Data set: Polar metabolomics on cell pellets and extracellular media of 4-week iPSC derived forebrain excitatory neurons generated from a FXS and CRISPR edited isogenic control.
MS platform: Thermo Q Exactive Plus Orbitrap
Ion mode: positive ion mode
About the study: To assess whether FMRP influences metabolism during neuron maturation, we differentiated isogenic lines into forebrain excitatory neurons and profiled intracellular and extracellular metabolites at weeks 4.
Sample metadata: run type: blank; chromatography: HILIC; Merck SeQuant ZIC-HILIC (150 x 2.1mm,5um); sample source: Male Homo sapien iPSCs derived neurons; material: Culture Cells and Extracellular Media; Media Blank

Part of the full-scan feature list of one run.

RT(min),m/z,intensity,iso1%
9.27,113.108,4.0e6,-
9.29,116.071,6.1e6,-
9.29,241.031,2.2e6,7
9.31,157.080,3.1e6,2
9.31,100.113,1.1e6,-
9.34,74.097,1.0e7,4
9.34,114.092,1.2e6,-
9.34,111.056,9.7e5,-
9.39,309.166,1.2e6,14
9.43,104.107,9.3e6,-
9.48,411.062,1.0e6,24
9.51,86.097,3.3e6,-
9.51,239.014,3.0e6,-
9.53,74.061,9.0e5,-
9.60,86.097,3.3e6,-
9.62,72.081,2.9e6,-
9.65,104.104,2.2e6,-
9.67,105.104,1.3e6,-
9.70,104.107,3.6e8,6
9.70,131.118,2.1e6,-
9.72,116.071,4.6e6,-
9.74,104.112,1.1e6,-
9.74,104.101,1.0e6,-
9.77,88.076,5.1e6,-
9.77,105.104,1.3e6,-
9.81,111.092,2.1e6,-
9.84,100.113,1.0e6,-
9.84,139.123,9.3e5,-
9.86,171.149,3.5e6,-
9.86,90.092,1.0e6,-
9.91,116.071,4.3e6,-
9.93,337.172,1.0e6,11
9.96,265.112,4.6e7,13
9.98,122.072,1.4e7,7
9.98,144.048,5.6e6,-
10.03,74.097,1.0e7,-
10.03,88.076,5.3e6,-
10.03,130.159,1.5e6,-
10.05,86.097,3.1e6,-
10.10,100.113,1.0e6,-
